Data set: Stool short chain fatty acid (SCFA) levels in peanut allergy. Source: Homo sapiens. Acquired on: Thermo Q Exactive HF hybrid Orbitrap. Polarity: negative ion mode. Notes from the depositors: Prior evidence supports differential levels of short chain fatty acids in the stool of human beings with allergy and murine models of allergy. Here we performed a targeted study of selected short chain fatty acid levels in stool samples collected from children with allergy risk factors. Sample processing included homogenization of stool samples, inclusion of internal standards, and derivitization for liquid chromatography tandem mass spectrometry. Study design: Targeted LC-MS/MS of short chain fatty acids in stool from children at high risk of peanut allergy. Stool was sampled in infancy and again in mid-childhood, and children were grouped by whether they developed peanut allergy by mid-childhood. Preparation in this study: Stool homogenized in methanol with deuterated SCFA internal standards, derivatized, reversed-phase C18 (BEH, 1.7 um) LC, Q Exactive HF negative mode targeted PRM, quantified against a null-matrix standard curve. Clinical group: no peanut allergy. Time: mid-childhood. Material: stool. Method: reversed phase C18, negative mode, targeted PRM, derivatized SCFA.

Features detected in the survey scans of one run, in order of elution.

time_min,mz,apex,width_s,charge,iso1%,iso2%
4.82,384.8847,7.4e3,15,-,-,-
4.82,269.9062,6.3e3,3,-,-,-
4.82,388.8743,5.9e3,2,-,-,-
4.82,222.9834,5.4e3,2,-,-,-
4.83,160.9141,1.0e4,11,-,-,-
4.83,154.0136,9.1e3,20,-,-,-
4.83,292.0553,8.9e3,3,-,-,-
4.83,376.9039,5.8e3,2,-,-,-
4.83,190.0139,2.0e4,3,-,-,-
4.83,216.0127,1.2e4,4,-,-,-
4.83,191.9307,9.4e3,4,-,-,-
4.83,260.0444,8.2e3,3,-,-,-
4.83,309.0843,6.7e3,2,-,-,-
4.83,175.0604,5.9e3,5,-,-,-
4.84,224.8826,8.5e3,70,-,-,-
4.84,216.8889,7.9e3,17,-,-,-
4.84,259.9095,7.2e3,20,-,-,-
4.84,176.8999,5.8e3,4,-,-,-
4.85,226.8996,8.5e3,5,-,-,-
4.85,235.8616,1.5e4,7,-,-,-
4.85,168.9478,7.1e3,5,-,-,-
4.85,236.9121,6.5e3,2,-,-,-
4.85,166.9604,6.3e3,2,-,-,-
4.86,174.9142,1.5e4,7,-,-,-
4.86,292.8704,9.3e3,25,-,-,-
4.86,171.8310,9.2e3,3,-,-,-
4.86,342.0945,8.3e3,3,-,-,-
4.86,421.0464,7.7e3,3,-,-,-
4.86,203.0920,5.8e3,1,-,-,-
4.86,373.9054,5.7e3,4,-,-,-
4.86,199.0970,5.5e3,6,-,-,-
4.86,179.8411,6.8e3,3,-,-,-
4.86,159.9810,1.0e4,36,-,-,-
4.86,189.8883,6.3e3,14,-,-,-
4.86,189.9205,6.2e3,6,-,-,-
4.87,244.8880,1.2e4,69,-,-,-
4.87,180.9118,8.0e3,35,-,-,-
4.87,355.8616,6.8e3,3,-,-,-
4.87,269.9062,6.4e3,7,-,-,-
4.87,405.8766,6.4e3,13,-,-,-
4.87,244.8974,6.2e3,6,-,-,-
4.87,157.0861,7.6e3,10,-,-,-
4.87,267.9238,6.0e3,3,-,-,-
4.87,391.8882,5.5e3,5,-,-,-
4.88,199.0019,6.6e3,2,-,-,-
4.88,184.8965,5.9e3,3,-,-,-
4.88,173.1176,6.8e3,3,-,-,-
4.89,224.9126,1.3e4,94,-,-,-
4.89,332.9322,7.1e3,2,-,-,-
4.89,220.9235,7.0e3,7,-,-,-
4.89,269.0491,6.9e3,2,-,-,-
4.89,236.9361,6.6e3,6,-,-,-
4.89,376.9039,5.7e3,4,-,-,-
4.89,296.0888,1.0e4,3,-,-,-
4.89,198.8850,9.1e3,2,-,-,-
4.89,255.9508,5.7e3,4,-,-,-
4.90,180.8121,8.6e3,6,-,-,-
4.90,236.7587,8.5e3,32,-,-,-
4.90,356.9242,7.6e3,22,-,-,-
4.90,231.8711,6.9e3,5,-,-,-
4.90,244.9853,6.7e3,2,-,-,-
4.90,200.1287,6.6e3,5,-,-,-
4.90,168.9472,7.5e3,5,-,-,-
4.90,202.9179,7.5e3,7,-,-,-
4.91,171.8311,1.0e4,3,-,-,-
4.91,400.9095,7.9e3,5,-,-,-
4.91,226.9000,7.5e3,5,-,-,-
4.91,267.9238,6.8e3,6,-,-,-
4.91,417.9253,9.9e3,33,-,-,-
4.91,180.9299,9.8e3,3,-,-,-
4.91,179.9804,7.2e3,6,-,-,-
4.91,390.9017,7.0e3,15,-,-,-
4.91,365.8890,8.9e3,6,-,-,-
4.91,236.9121,6.5e3,2,-,-,-
4.92,298.9400,5.8e3,2,-,-,-
4.92,174.9144,1.4e4,3,-,-,-
4.92,235.8620,1.3e4,3,-,-,-
4.92,171.8310,9.0e3,2,-,-,-
4.92,327.8595,5.8e3,3,-,-,-
4.93,231.0872,6.7e3,3,-,-,-
4.93,282.8800,5.7e3,2,-,-,-
4.94,276.9223,7.1e3,2,-,-,-
4.94,193.9316,6.5e3,6,-,-,-
4.94,175.0603,5.8e3,2,-,-,-
4.94,277.9064,5.6e3,2,-,-,-
4.94,393.8498,5.4e3,3,-,-,-
4.94,235.9905,1.4e4,8,-,-,-
4.94,207.0506,7.8e3,7,-,-,-
4.94,191.9303,6.8e3,6,-,-,-
4.94,216.0128,6.7e3,3,-,-,-
4.94,156.9867,6.7e3,12,-,-,-
4.95,172.9817,6.8e3,7,-,-,-
4.95,284.9247,7.7e3,39,-,-,-
4.95,379.9221,6.3e3,5,-,-,-
4.96,180.9292,1.0e4,5,-,-,-
4.96,256.9206,6.2e3,5,-,-,-
4.96,217.1077,6.0e3,4,-,-,-
4.96,203.0557,5.8e3,3,-,-,-
4.96,295.1048,9.1e3,3,-,-,-
4.96,171.8310,9.0e3,3,-,-,-
4.96,172.9289,6.4e3,2,-,-,-
4.96,166.9070,6.2e3,3,-,-,-
4.96,172.8671,5.5e3,4,-,-,-
4.97,168.9480,6.7e3,5,-,-,-
4.97,173.1176,6.0e3,4,-,-,-
4.97,166.9604,5.7e3,1,-,-,-
4.97,199.0970,5.7e3,3,-,-,-
4.98,198.8942,6.3e3,4,-,-,-
4.98,433.8369,6.2e3,8,-,-,-
4.98,423.8431,6.7e3,1,-,-,-
4.98,180.8126,6.4e3,5,-,-,-
4.98,192.8898,6.4e3,15,-,-,-
4.98,347.0611,6.0e3,1,-,-,-
4.98,235.8613,1.4e4,5,-,-,-
4.98,186.1129,1.0e4,6,-,-,-
4.98,400.9097,7.3e3,2,-,-,-
4.98,345.9019,7.2e3,7,-,-,-
4.98,288.9005,6.9e3,5,-,-,-
4.98,283.9294,6.2e3,4,-,-,-
4.98,195.9065,5.5e3,2,-,-,-
4.99,174.9140,1.5e4,5,-,-,-
4.99,236.9120,7.0e3,6,-,-,-
4.99,254.9057,6.4e3,13,-,-,-
4.99,176.8999,6.2e3,3,-,-,-
4.99,169.9445,5.7e3,3,-,-,-
4.99,187.9107,5.3e3,2,-,-,-
5.00,226.9001,7.1e3,8,-,-,-
5.00,191.9306,6.9e3,4,-,-,-
5.00,255.9509,5.6e3,2,-,-,-
5.00,249.9048,1.1e4,42,-,-,-
5.00,376.9040,7.1e3,4,-,-,-
5.00,168.9194,6.2e3,4,-,-,-
5.01,360.8579,6.0e3,2,-,-,-
5.01,270.0556,1.4e4,3,-,-,-
5.01,401.9257,8.5e3,34,-,-,-
5.01,373.9054,7.0e3,6,-,-,-
5.01,388.8742,6.3e3,4,-,-,-
5.01,314.8739,5.4e3,2,-,-,-
5.02,168.9475,8.1e3,3,-,-,-
5.02,198.8847,7.9e3,2,-,-,-
5.02,172.9289,6.4e3,2,-,-,-
5.02,267.9238,5.3e3,4,-,-,-
5.02,316.8970,1.0e4,59,-,-,-
5.02,171.8311,9.7e3,3,-,-,-
5.02,332.9322,7.1e3,13,-,-,-
5.02,174.9965,1.5e4,5,-,-,-
5.02,235.9909,1.4e4,10,-,-,-
5.02,157.0861,8.3e3,16,-,-,-
5.02,377.8443,8.1e3,2,-,-,-
5.02,207.9845,7.6e3,9,-,-,-
5.02,277.9065,6.3e3,2,-,-,-
5.02,199.0019,5.5e3,1,-,-,-
5.03,211.0971,8.4e3,13,-,-,-
5.03,220.9236,6.2e3,2,-,-,-
5.03,272.8804,5.5e3,5,-,-,-
5.03,384.8940,6.6e3,13,-,-,-
5.03,181.9312,6.4e3,7,-,-,-
5.04,282.9365,9.1e3,18,-,-,-
5.04,268.9208,7.7e3,18,-,-,-
5.04,180.8121,7.4e3,9,-,-,-
5.04,284.8863,7.0e3,13,-,-,-
5.04,259.8162,6.7e3,7,-,-,-
5.04,231.8711,6.6e3,4,-,-,-
5.04,433.8371,5.6e3,4,-,-,-
5.04,171.8310,7.1e3,1,-,-,-
5.04,201.9318,6.8e3,11,-,-,-
5.04,163.0392,5.9e3,4,-,-,-
5.05,317.8923,7.9e3,21,-,-,-
5.05,227.0534,6.8e3,14,-,-,-
5.05,187.0605,6.4e3,14,-,-,-
5.05,207.0507,6.2e3,10,-,-,-
5.05,384.8847,5.9e3,3,-,-,-
5.05,190.0139,1.2e4,5,-,-,-
5.05,160.9140,9.9e3,7,-,-,-
5.05,172.9817,6.6e3,3,-,-,-
5.06,405.8766,6.7e3,2,-,-,-
5.06,172.8671,5.7e3,2,-,-,-
5.06,355.8554,8.0e3,15,-,-,-
5.06,171.8308,6.7e3,2,-,-,-
5.06,256.9206,5.9e3,5,-,-,-
5.06,326.8797,5.8e3,2,-,-,-
5.06,229.1443,2.3e4,2,-,-,-
5.06,174.9144,1.5e4,5,-,-,-
5.06,235.8619,1.3e4,5,-,-,-
5.06,207.8776,7.3e3,17,-,-,-
5.06,203.0920,5.5e3,2,-,-,-
5.07,314.9241,5.8e3,5,-,-,-
5.07,357.0833,2.9e4,4,-,-,-
5.07,338.0745,1.7e4,3,-,-,-
5.07,286.0755,8.6e3,2,-,-,-
5.07,269.0490,8.4e3,15,-,-,-
5.07,185.9154,6.0e3,3,-,-,-
5.07,179.0342,5.5e3,8,-,-,-
5.08,292.0689,1.6e4,3,-,-,-
5.08,180.9298,1.1e4,6,-,-,-
5.08,365.8891,1.0e4,3,-,-,-
5.08,200.9190,6.9e3,10,-,-,-
5.08,231.8711,6.3e3,3,-,-,-
5.08,320.8911,6.1e3,3,-,-,-
5.08,161.0447,6.0e3,3,-,-,-
5.08,425.0706,5.6e3,3,-,-,-
5.08,259.0835,7.8e3,1,-,-,-
5.08,299.8508,6.2e3,5,-,-,-
5.08,277.9064,5.8e3,3,-,-,-
5.09,168.9479,7.3e3,2,-,-,-
5.09,254.9056,6.3e3,4,-,-,-
5.09,298.8874,7.8e3,19,-,-,-
5.09,288.9006,7.1e3,8,-,-,-
5.09,236.9120,6.3e3,5,-,-,-
5.10,334.1159,1.8e4,5,-,-,-
5.10,202.9178,6.5e3,5,-,-,-
5.10,359.8623,5.9e3,2,-,-,-
5.10,355.8936,5.7e3,7,-,-,-
5.11,238.8707,6.4e3,5,-,-,-
5.12,174.9970,1.3e4,2,-,-,-
5.12,438.8741,8.0e3,14,-,-,-
5.12,171.8311,9.4e3,6,-,-,-
5.12,191.9308,6.7e3,3,-,-,-
5.12,267.9237,5.5e3,4,-,-,-
5.13,160.9140,9.7e3,11,-,-,-
5.13,168.9479,6.8e3,2,-,-,-
5.13,317.9513,9.8e3,51,-,-,-
5.13,282.9365,8.7e3,7,-,-,-
5.13,166.9604,5.9e3,2,-,-,-
5.13,287.9161,5.9e3,2,-,-,-
5.13,323.0998,1.0e4,3,-,-,-
5.13,243.9560,8.9e3,23,-,-,-
5.13,400.9094,6.8e3,6,-,-,-
5.13,199.0019,5.8e3,3,-,-,-
5.13,216.8889,5.7e3,3,-,-,-
5.13,173.1176,5.3e3,2,-,-,-
5.14,318.8750,9.5e3,6,-,-,-
5.14,322.1521,6.7e3,2,-,-,-
5.14,235.8616,1.3e4,5,-,-,-
5.14,172.9289,6.5e3,7,-,-,-
5.15,232.7637,2.8e4,44,-,-,-
5.15,168.9478,7.3e3,2,-,-,-
5.15,220.9236,6.1e3,7,-,-,-
5.15,193.9316,6.1e3,8,-,-,-
5.15,175.0604,5.5e3,3,-,-,-
5.15,175.1159,1.7e4,3,-,-,-
5.15,226.8997,7.4e3,6,-,-,-
5.15,269.9061,6.2e3,2,-,-,-
5.15,184.8952,6.1e3,4,-,-,-
5.15,237.9073,5.9e3,2,-,-,-
5.15,189.8883,5.6e3,2,-,-,-
5.16,230.7661,2.1e4,48,-,-,-
5.16,308.1365,9.9e3,2,-,-,-
5.16,294.8851,8.0e3,6,-,-,-
5.16,156.9866,7.4e3,10,-,-,-
5.16,168.9194,6.0e3,7,-,-,-
5.17,180.9295,1.0e4,5,-,-,-
5.17,274.9604,8.4e3,32,-,-,-
5.17,191.9308,7.4e3,3,-,-,-
5.17,283.9293,6.2e3,3,-,-,-
5.17,180.8124,5.7e3,2,-,-,-
5.17,161.8931,7.1e3,22,-,-,-
5.18,165.0184,2.3e4,90,-,-,-
5.18,180.9228,1.6e4,8,-,-,-
5.18,171.0192,9.3e3,13,-,-,-
5.18,168.9476,8.5e3,1,-,-,-
5.18,182.9209,6.9e3,16,-,-,-
5.18,364.9724,2.1e4,4,-,-,-
5.18,389.9408,1.1e4,4,-,-,-
5.18,190.0139,1.1e4,3,-,-,-
5.18,419.0143,1.0e4,4,-,-,-
5.18,399.9546,7.4e3,2,-,-,-
5.18,207.9843,7.0e3,2,-,-,-
5.19,391.0221,2.4e4,4,-,-,-
5.19,322.0405,2.0e4,4,-,-,-
5.19,362.0589,1.9e4,3,-,-,-
5.19,451.0251,1.6e4,4,-,-,-
5.19,465.9598,1.5e4,3,-,-,-
5.19,347.0400,1.3e4,3,-,-,-
5.19,457.9838,1.2e4,4,-,-,-
5.19,406.0059,1.2e4,3,-,-,-
5.19,378.0749,1.2e4,3,-,-,-
5.19,445.0466,1.1e4,3,-,-,-
5.19,371.0115,1.1e4,3,-,-,-
5.19,350.1469,9.4e3,2,-,-,-
5.19,484.0311,8.7e3,3,-,-,-
5.19,189.0762,8.2e3,28,-,-,-
5.19,158.8921,7.3e3,19,-,-,-
5.19,244.9853,7.0e3,30,-,-,-
5.19,179.9804,6.9e3,5,-,-,-
5.19,246.9233,6.6e3,2,-,-,-
5.19,288.9148,5.3e3,3,-,-,-
5.19,383.0281,3.1e4,4,1,31,-
5.19,381.0147,3.1e4,3,-,-,-
5.19,363.0036,1.7e4,4,-,-,-
5.19,476.9918,1.3e4,3,-,-,-
5.19,432.9914,1.1e4,3,-,-,-
5.19,375.0924,1.0e4,4,-,-,-
5.19,415.0277,9.3e3,4,-,-,-
5.20,377.0592,2.4e4,4,-,-,-
5.20,365.0036,2.3e4,3,-,-,-
5.20,400.9487,2.1e4,3,-,-,-
5.20,417.0171,1.8e4,4,-,-,-
5.20,332.0633,1.7e4,3,-,-,-
5.20,451.0157,1.4e4,3,-,-,-
5.20,369.9981,1.3e4,3,-,-,-
5.20,399.9694,9.3e3,4,-,-,-
5.20,438.9990,8.8e3,4,-,-,-
5.20,421.0361,8.1e3,3,-,-,-
5.20,273.0980,7.8e3,4,-,-,-
5.20,327.0716,7.7e3,3,-,-,-
5.20,367.0427,2.7e4,4,-,-,-
5.20,416.0439,2.4e4,4,-,-,-
5.20,383.0079,2.1e4,3,-,-,-
5.20,457.0124,2.0e4,4,-,-,-
5.20,387.9436,1.8e4,4,-,-,-
5.20,450.9954,1.6e4,4,-,-,-
5.20,371.0057,1.3e4,3,-,-,-
5.20,247.0836,1.3e4,4,-,-,-
5.20,357.0141,1.3e4,4,-,-,-
5.20,430.9908,1.1e4,3,-,-,-
5.20,378.9960,1.1e4,4,-,-,-
5.20,380.9931,9.8e3,2,-,-,-
5.20,366.9992,8.4e3,2,-,-,-
5.20,187.0605,6.5e3,6,-,-,-
5.20,266.0859,1.4e4,3,-,-,-
5.20,249.0993,1.2e4,3,-,-,-
5.20,363.9646,1.0e4,5,-,-,-
5.20,406.0148,8.7e3,2,-,-,-
5.20,354.9752,8.2e3,3,-,-,-
5.20,459.9727,6.0e3,2,-,-,-
5.20,195.0599,5.8e3,10,-,-,-
5.21,363.9784,1.3e4,4,-,-,-
5.21,261.0631,1.2e4,2,-,-,-
5.21,207.0506,8.6e3,2,-,-,-
5.21,200.9190,8.5e3,18,-,-,-
5.21,235.9921,7.5e3,2,-,-,-
5.21,168.9475,7.1e3,2,-,-,-
5.21,429.0430,1.5e4,4,-,-,-
5.21,424.9915,9.0e3,3,-,-,-
5.21,294.8851,8.6e3,30,-,-,-
5.21,201.9318,8.1e3,25,-,-,-
5.21,301.9345,8.0e3,1,-,-,-
5.21,166.9070,7.9e3,6,-,-,-
5.21,203.0920,7.1e3,7,-,-,-
5.21,189.8883,6.1e3,4,-,-,-
5.22,420.2731,2.6e4,3,-,-,-
5.22,235.8614,1.2e4,9,-,-,-
5.22,317.9513,1.2e4,20,-,-,-
5.23,269.0490,9.5e3,14,-,-,-
5.23,201.9056,8.2e3,39,-,-,-
5.23,345.9018,6.7e3,7,-,-,-
5.23,332.9322,5.5e3,2,-,-,-
5.23,200.1286,5.3e3,4,-,-,-
5.23,180.8122,6.6e3,10,-,-,-
5.23,233.0428,6.0e3,2,-,-,-
5.23,194.9880,5.9e3,4,-,-,-
5.24,234.7613,1.9e4,39,-,-,-
5.25,160.9142,1.1e4,6,-,-,-
5.25,389.8917,7.7e3,14,-,-,-
5.25,153.9323,7.2e3,16,-,-,-
5.25,384.8847,6.7e3,3,-,-,-
5.25,272.8804,6.2e3,3,-,-,-
5.25,207.9840,5.7e3,3,-,-,-
5.25,180.9290,9.6e3,12,-,-,-
5.25,377.8576,7.2e3,11,-,-,-
5.25,208.9827,7.2e3,5,-,-,-
5.25,251.0784,7.0e3,3,-,-,-
5.25,181.0441,7.0e3,3,-,-,-
5.25,383.8516,6.7e3,14,-,-,-
5.25,180.8127,6.6e3,2,-,-,-
5.25,236.9120,6.5e3,17,-,-,-
5.25,220.9236,6.5e3,10,-,-,-
5.26,180.9228,1.3e4,3,-,-,-
5.26,369.8611,8.8e3,28,-,-,-
5.26,191.9305,7.8e3,8,-,-,-
5.26,201.0763,9.9e3,29,-,-,-
5.26,345.8643,9.0e3,29,-,-,-
5.26,236.7587,6.5e3,11,-,-,-
5.26,358.8197,5.5e3,3,-,-,-
5.27,259.9094,6.4e3,3,-,-,-
5.27,273.0981,5.4e3,5,-,-,-
5.27,390.9017,5.9e3,15,-,-,-
5.27,203.8439,5.9e3,8,-,-,-
5.27,355.8936,5.8e3,8,-,-,-
5.28,488.8289,1.2e4,18,-,-,-
5.28,236.9362,6.5e3,11,-,-,-
5.28,239.9349,5.8e3,2,-,-,-
5.28,269.9062,5.5e3,7,-,-,-
5.29,267.8869,7.9e3,30,-,-,-
5.29,171.8312,7.5e3,5,-,-,-
5.29,174.9139,1.5e4,12,-,-,-
5.29,168.9479,7.8e3,4,-,-,-
5.29,179.9020,6.8e3,15,-,-,-
5.29,238.8706,5.9e3,5,-,-,-
5.29,405.8767,5.4e3,7,-,-,-
5.30,209.0756,7.0e3,7,-,-,-
5.30,172.8672,6.1e3,5,-,-,-
5.30,400.9096,8.8e3,20,-,-,-
5.30,318.8750,7.6e3,11,-,-,-
5.30,195.9065,6.8e3,3,-,-,-
5.30,355.8555,5.6e3,2,-,-,-
5.30,184.8948,5.5e3,5,-,-,-
5.31,350.0608,1.1e4,3,-,-,-
5.31,172.9289,6.8e3,14,-,-,-
